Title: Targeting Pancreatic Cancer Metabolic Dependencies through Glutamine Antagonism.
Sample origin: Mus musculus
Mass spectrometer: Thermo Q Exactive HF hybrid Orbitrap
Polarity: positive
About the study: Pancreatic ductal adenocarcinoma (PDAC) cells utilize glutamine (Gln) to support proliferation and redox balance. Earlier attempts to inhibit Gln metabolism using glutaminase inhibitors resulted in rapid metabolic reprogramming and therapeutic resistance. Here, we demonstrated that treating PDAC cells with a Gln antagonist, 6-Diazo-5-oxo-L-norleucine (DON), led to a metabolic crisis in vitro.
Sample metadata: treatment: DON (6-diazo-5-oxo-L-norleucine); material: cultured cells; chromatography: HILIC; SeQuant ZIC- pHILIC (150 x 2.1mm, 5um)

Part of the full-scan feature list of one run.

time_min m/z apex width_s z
3.46 301.2925 7.2e4 38 -
3.46 125.1073 7.2e4 40 -
3.46 263.9805 6.8e4 59 -
3.46 96.0641 5.1e4 25 -
3.46 784.6187 4.6e4 46 -
3.46 204.0686 3.9e4 30 -
3.46 243.1488 3.3e4 50 -
3.48 213.0947 2.2e5 27 -
3.48 637.5743 6.3e4 75 -
3.48 428.0492 4.8e4 22 -
3.48 249.1844 4.6e4 149 -
3.48 190.1072 4.5e4 71 -
3.48 755.5386 4.4e4 37 -
3.51 121.8944 1.7e5 19 -
3.51 121.8720 1.6e5 11 -
3.51 78.0115 1.1e5 38 -
3.51 202.1796 4.5e4 10 -
3.51 211.9828 4.1e4 58 -
3.51 629.5484 4.1e4 57 -
3.51 487.4015 3.4e4 14 -
3.51 310.2578 3.3e4 10 -
3.53 78.0232 1.4e5 10 -
3.53 612.5540 1.2e5 54 -
3.53 423.1816 1.2e5 55 -
3.53 638.5690 1.1e5 46 -
3.53 487.5850 1.0e5 17 -
3.53 815.6931 9.7e4 31 -
3.53 124.0870 7.4e4 30 -
3.53 563.5381 5.6e4 32 -
3.53 780.5880 5.3e4 68 -
3.53 610.5379 4.5e4 22 -
3.53 236.0726 4.4e4 13 -
3.53 742.5353 4.0e4 9 -
3.53 121.8765 3.6e4 16 -
3.53 137.0708 3.4e4 11 -
3.53 336.1794 3.4e4 17 -
3.53 821.6215 3.3e4 14 -
3.53 689.5569 3.3e4 12 -
3.56 445.1638 8.5e4 37 -
3.56 577.5174 6.1e4 47 -
3.56 121.9195 4.6e4 14 -
3.56 78.0044 4.6e4 21 -
3.56 548.5027 4.1e4 35 -
3.56 121.8855 3.3e4 17 -
3.58 160.0755 1.6e5 16 -
3.58 78.0009 1.4e5 7 -
3.58 843.6640 4.9e4 109 -
3.58 124.0393 3.6e4 10 -
3.60 212.1496 1.1e5 16 -
3.60 688.5257 3.8e4 27 -
3.62 181.0258 2.3e5 15 -
3.62 121.8907 1.6e5 6 -
3.62 121.9132 1.4e5 8 -
3.65 729.5601 1.1e5 66 -
3.65 99.0556 7.0e4 44 -
3.65 314.2763 5.0e4 50 -
3.65 121.8654 4.9e4 39 -
3.65 198.0522 4.1e4 17 -
3.65 367.3350 3.8e4 33 -
3.65 170.0962 3.7e4 28 -
3.65 129.1022 3.7e4 13 -
3.65 257.1642 3.6e4 24 -
3.65 222.0523 3.6e4 7 -
3.67 77.9994 1.5e5 7 -
3.67 646.5958 1.4e5 119 1
3.67 748.5783 8.8e4 29 -
3.67 162.0581 8.0e4 33 -
3.67 675.5418 4.4e4 37 -
3.67 155.1064 4.0e4 33 -
3.67 129.0658 3.9e4 44 -
3.67 264.0420 3.8e4 21 -
3.67 121.8632 3.3e4 25 -
3.69 121.8698 1.6e5 10 -
3.69 758.6031 1.6e5 112 -
3.69 121.8919 1.6e5 7 -
3.69 672.6112 1.5e5 72 -
3.69 212.0384 1.3e5 52 -
3.69 250.0505 1.2e5 58 -
3.69 487.5768 9.3e4 17 -
3.69 810.6796 6.3e4 16 -
3.69 628.6007 5.6e4 63 -
3.69 315.3001 5.2e4 50 -
3.69 664.5257 4.5e4 33 -
3.69 802.6275 4.5e4 51 -
3.69 166.0653 3.8e4 19 -
3.72 121.9140 1.5e5 17 -
3.72 78.0219 1.3e5 13 -
3.72 611.5590 1.3e5 67 -
3.72 788.6681 7.7e4 35 -
3.72 78.0336 7.2e4 9 -
3.72 839.6326 5.8e4 46 -
3.72 620.5959 5.7e4 40 -
3.72 582.5526 4.3e4 33 -
3.72 243.2063 3.7e4 11 -
3.72 172.0966 3.6e4 29 -
3.72 781.5532 3.5e4 33 -
3.75 613.5569 7.2e4 34 -
3.75 755.5755 6.3e4 71 -
3.75 803.6693 6.0e4 44 -
3.75 308.0429 5.0e4 143 -
3.75 139.0500 4.8e4 39 -
3.75 471.1041 3.9e4 28 -
3.75 771.5703 3.2e4 12 -
3.77 121.8931 1.8e5 22 -
3.77 168.9927 8.7e4 8 -
3.77 77.9886 6.0e4 33 -
3.77 121.8490 5.3e4 18 -
3.77 776.6053 4.7e4 31 -
3.77 639.5902 3.8e4 51 -
3.77 132.1018 3.4e4 22 -
3.79 749.6148 1.2e5 51 -
3.79 398.8984 7.1e4 13 -
3.82 78.0225 1.5e5 11 -
3.82 396.9007 1.3e5 15 -
3.82 78.0111 1.1e5 26 -
3.82 110.0602 5.1e4 27 -
3.82 796.5829 3.7e4 50 -
3.82 757.5915 3.7e4 55 -
3.85 121.8917 1.7e5 10 -
3.85 169.0758 1.2e5 18 -
3.85 121.8897 8.5e4 13 -
3.85 734.6009 7.5e4 86 -
3.85 332.9634 7.3e4 14 -
3.85 78.0328 6.4e4 6 -
3.85 121.9359 5.5e4 21 -
3.85 707.5753 4.5e4 53 -
3.85 971.6706 3.8e4 13 -
3.85 147.0551 3.7e4 28 -
3.85 487.3981 3.2e4 29 -
3.87 207.0043 5.5e4 25 -
3.87 741.5584 3.6e4 23 -
3.89 78.0011 1.3e5 5 -
3.89 400.2431 1.2e5 53 -
3.89 78.0122 7.8e4 11 -
3.89 151.0613 4.7e4 51 -
3.89 825.6535 4.0e4 35 -
3.91 121.9151 1.6e5 9 -
3.91 89.0602 5.4e4 52 -
3.91 136.0214 4.3e4 24 -
3.91 395.3986 4.1e4 44 -
3.91 331.0014 3.8e4 45 -
3.91 310.2580 3.7e4 33 -
3.91 78.0276 3.2e4 16 -
3.93 121.9158 1.4e5 9 -
3.93 270.3149 1.3e5 177 -
3.93 130.0862 8.0e4 36 -
3.93 186.2214 4.4e4 32 -
3.93 750.6254 4.1e4 39 -
3.93 216.0620 4.0e4 17 -
3.93 415.0411 3.3e4 23 -
3.95 77.9999 1.5e5 20 -
3.97 121.8722 1.3e5 9 -
3.97 121.9173 1.2e5 9 -
3.97 121.8957 1.1e5 8 -
3.97 78.0010 9.4e4 6 -
3.97 78.0127 9.3e4 9 -
3.97 581.5485 8.2e4 52 -
3.97 206.1386 8.0e4 27 -
3.97 822.6551 7.6e4 71 -
3.97 782.6029 5.0e4 52 -
3.97 298.3462 4.2e4 37 -
3.97 731.6043 3.4e4 9 -
3.99 640.5856 4.7e4 20 -
3.99 166.0860 4.0e4 26 -
3.99 336.1798 3.9e4 24 -
4.04 178.0288 2.0e5 27 -
4.04 121.8703 1.4e5 13 -
4.04 302.3046 8.4e4 55 -
4.04 77.9892 6.1e4 12 -
4.04 137.0707 5.0e4 21 -
4.07 86.0605 1.2e5 21 -
4.07 257.1490 1.0e5 184 -
4.07 598.5750 5.4e4 94 -
4.07 254.2471 4.0e4 20 -
4.07 178.0331 3.7e4 26 -
4.07 624.5902 3.6e4 21 -
4.09 121.8911 1.6e5 4 -
4.09 355.0624 1.1e5 26 -
4.09 183.0043 8.3e4 37 -
4.09 332.3302 3.4e4 25 -
4.11 816.6402 1.3e5 42 -
4.11 192.0687 5.7e4 42 -
4.13 298.0960 1.4e5 30 -
4.13 121.8683 1.3e5 10 -
4.13 213.0943 1.3e5 5 -
4.13 181.1081 1.1e5 25 -
4.13 705.5896 1.0e5 36 -
4.13 144.0653 7.9e4 44 -
4.13 134.0811 4.3e4 25 -
4.13 353.2062 4.0e4 21 -
4.13 170.0645 3.8e4 19 -
4.13 112.0217 3.6e4 20 -
4.16 174.0218 2.5e5 27 -
4.16 121.8905 1.5e5 6 -
4.16 121.9124 1.3e5 5 -
4.16 78.0213 1.2e5 5 -
4.16 674.5107 3.5e4 10 -
4.18 103.9557 1.2e5 85 -
4.18 172.1329 3.2e4 11 -
4.20 170.1172 3.7e4 19 -
4.20 148.0425 3.6e4 23 -
4.22 123.0302 2.2e5 5 -
4.22 78.0226 1.5e5 5 -
4.22 213.0946 9.4e4 9 -
4.22 78.0104 9.2e4 26 -
4.22 174.0548 8.7e4 34 -
4.22 335.1295 4.3e4 81 -
4.25 77.9994 1.6e5 8 -
4.25 648.6267 1.5e5 139 -
4.25 190.0506 4.9e4 55 -
4.25 182.0403 4.2e4 14 -
4.27 78.0220 1.8e5 8 -
4.27 237.9107 7.6e4 29 -
4.27 78.0321 6.9e4 29 -
4.27 130.0320 5.6e4 20 -
4.27 89.0714 5.0e4 16 -
4.30 78.0222 2.1e5 8 -
4.30 759.6347 3.6e4 88 -
4.32 301.4937 2.3e5 14 -
4.32 78.0215 2.0e5 11 -
4.32 123.0049 1.6e5 21 -
4.32 649.6303 9.0e4 116 -
4.32 121.8846 5.9e4 17 -
4.32 124.0391 3.5e4 24 -
4.35 78.0236 1.7e5 6 -
4.35 78.0126 1.2e5 6 -
4.35 749.6136 8.9e4 21 -
4.35 788.6677 8.4e4 197 -
4.35 791.6234 7.4e4 103 -
4.35 78.0275 6.2e4 16 -
4.35 77.9764 5.9e4 17 -
4.35 109.1013 4.4e4 50 -
4.35 226.0032 3.4e4 14 -
4.38 121.9132 2.5e5 14 -
4.38 122.7326 2.3e5 20 -
4.38 123.3795 2.0e5 13 -
4.38 122.7587 1.4e5 10 -
4.38 279.0900 9.8e4 26 -
4.38 121.9001 8.2e4 21 -
4.38 121.9015 7.1e4 24 -
4.38 121.8609 5.8e4 18 -
4.38 78.0322 5.7e4 19 -
4.38 93.7478 5.2e4 28 -
4.38 211.1187 4.7e4 30 -
4.38 77.9649 3.6e4 14 -
4.40 78.0102 1.9e5 8 -
4.40 487.5701 1.8e5 24 -
4.40 77.9981 1.6e5 6 -
4.40 123.0835 1.4e5 9 -
4.40 77.9878 1.2e5 14 -
4.40 121.8473 1.1e5 19 -
4.40 121.9353 1.0e5 22 -
4.40 78.0184 8.7e4 15 -
4.40 748.5795 6.5e4 53 -
4.40 121.8747 6.4e4 18 -
4.40 78.0264 6.2e4 27 -
4.40 487.7468 5.7e4 11 -
4.40 77.9839 4.9e4 11 -
4.43 78.0107 2.0e5 9 -
4.43 164.0816 2.0e5 24 1
4.43 78.0334 1.2e5 15 -
4.43 121.8977 8.8e4 22 -
4.43 120.0637 8.1e4 18 -
4.43 487.3942 6.0e4 22 -
4.43 121.8255 5.7e4 16 -
4.43 78.0038 5.2e4 18 -
4.43 143.0813 4.8e4 56 -
4.43 828.6812 4.0e4 79 -
4.43 93.7485 3.4e4 30 -
4.43 225.1959 3.3e4 53 -
4.43 106.0289 3.3e4 15 -
4.45 77.9883 1.3e5 12 -
4.45 78.0197 9.7e4 10 -
4.45 646.6116 9.2e4 80 -
4.45 78.0172 8.6e4 9 -
4.45 121.8638 7.7e4 18 -
4.45 122.6395 7.7e4 19 -
4.45 761.6214 7.4e4 13 -
4.45 121.9078 7.2e4 18 -
4.45 121.9045 6.8e4 16 -
4.45 123.4731 6.6e4 22 -
4.45 121.8768 6.5e4 18 -
4.45 78.0032 6.3e4 18 -
4.45 487.7524 6.1e4 32 -
4.45 216.6973 4.4e4 17 -
4.45 841.6479 4.3e4 59 -
4.45 610.9298 3.9e4 9 -
4.45 147.0550 3.6e4 28 -
4.45 689.5568 3.3e4 63 -
4.47 487.5757 2.0e5 15 -
4.47 77.9885 1.1e5 7 -
4.47 105.0449 1.0e5 15 -
4.47 121.9366 9.0e4 23 -
4.47 78.0144 7.6e4 11 -
4.47 630.6164 7.5e4 45 1
4.47 121.9232 6.5e4 19 -
4.47 77.9771 5.6e4 13 -
4.47 121.8033 5.0e4 22 -
4.47 834.5979 3.8e4 24 -
4.47 791.5600 3.4e4 45 -
4.50 121.8703 2.5e5 5 -
4.50 122.7589 2.5e5 8 3
4.50 123.3528 2.2e5 11 -
4.50 787.6654 1.7e5 227 -
4.50 103.9557 1.4e5 138 -
4.50 122.7338 1.3e5 13 -
4.50 123.3781 1.3e5 9 -
4.50 123.0343 1.2e5 19 -
4.50 123.0748 9.2e4 11 -
4.50 78.0161 7.3e4 15 -
4.50 121.9030 7.3e4 24 -
4.50 750.6247 4.4e4 39 -
4.50 93.7499 4.4e4 16 -
4.50 77.9658 4.3e4 9 -
4.50 87.2492 4.1e4 24 -
4.50 639.5900 3.6e4 26 -
4.52 78.0230 2.4e5 9 -
4.52 78.0115 2.0e5 10 -
4.52 121.8732 1.3e5 13 -
4.52 121.8484 9.9e4 16 -
4.52 78.0352 8.9e4 9 -
4.52 122.9582 8.1e4 14 -
4.52 77.9887 7.8e4 12 -
4.52 120.0657 7.3e4 19 -
4.52 78.0283 6.8e4 22 -
4.52 802.6290 6.5e4 18 -
4.52 121.8270 4.7e4 11 -
4.54 78.0009 2.0e5 5 -
4.54 121.9164 1.9e5 8 -
4.54 78.0342 1.1e5 21 -
4.54 77.9898 1.1e5 5 -
4.54 817.6482 6.6e4 125 -
4.54 822.6558 6.4e4 61 -
4.54 123.1023 6.1e4 27 -
4.54 123.0838 5.7e4 8 -
4.54 123.0102 5.6e4 22 -
4.54 822.6321 5.3e4 8 -
4.54 139.0977 5.0e4 13 -
4.54 782.6008 4.5e4 13 -
4.54 770.5673 4.0e4 21 -
4.57 121.8710 2.2e5 7 -
4.57 78.0234 1.7e5 5 -
4.57 121.9181 1.2e5 15 -
4.57 78.0117 1.0e5 7 -
4.57 97.0400 7.2e4 17 -
4.57 121.9254 6.8e4 22 -
4.57 123.1087 5.3e4 12 -
4.57 78.0023 3.8e4 31 -
4.57 304.9143 3.3e4 11 -
4.59 121.8944 1.9e5 11 -
4.59 78.0002 1.7e5 15 -
4.59 799.6654 5.7e4 42 -
4.61 121.9145 2.0e5 9 -
4.61 125.0710 6.0e4 23 -
4.61 110.0714 4.0e4 14 -
4.61 563.5379 3.9e4 29 -
4.61 300.2890 3.8e4 13 -
4.61 91.0547 3.7e4 91 -
4.63 816.6423 1.3e5 78 -
4.63 170.0922 9.9e4 20 -
4.63 132.1018 4.3e4 6 -
4.65 123.0804 2.4e5 10 -
4.65 121.9042 4.0e4 14 -
4.65 310.2580 3.9e4 61 -
4.67 190.0503 5.6e4 28 -
4.67 263.0955 4.6e4 6 -
4.67 731.6035 3.9e4 51 -
4.67 366.3723 3.8e4 43 -
4.67 107.0605 3.8e4 17 -
4.67 515.4116 3.7e4 68 -
4.67 647.6154 3.6e4 28 -
4.67 210.0874 3.6e4 91 -
4.70 818.6248 3.4e4 36 -
4.72 86.0453 4.5e4 32 -
4.72 69.0454 3.8e4 11 -
4.74 214.2522 7.5e4 136 -
4.74 133.0357 4.2e4 31 -
4.74 640.5859 3.4e4 74 -
4.76 757.5910 3.3e4 44 -
4.79 121.8675 1.1e5 12 -
4.81 84.0449 8.5e4 65 -
4.83 126.0661 5.0e4 27 -
4.83 279.1584 4.1e4 143 -
4.83 181.0478 3.3e4 23 -
4.85 148.0425 1.4e5 32 -
4.85 130.0321 5.9e4 36 -
4.85 182.0403 4.9e4 36 -
4.85 243.2064 3.6e4 61 -
4.87 121.8680 9.7e4 12 -
4.87 217.1067 3.8e4 74 -
4.89 152.0497 8.1e4 24 -
4.89 112.0217 4.7e4 39 -
4.89 336.1797 3.6e4 140 -
4.92 130.0862 8.0e4 24 -
4.92 214.1014 3.8e4 28 -
4.92 212.1637 3.7e4 18 -
4.92 216.0619 3.7e4 110 -
4.94 121.8670 1.1e5 4 -
4.94 78.0099 7.6e4 10 -
4.94 148.0966 4.5e4 19 -
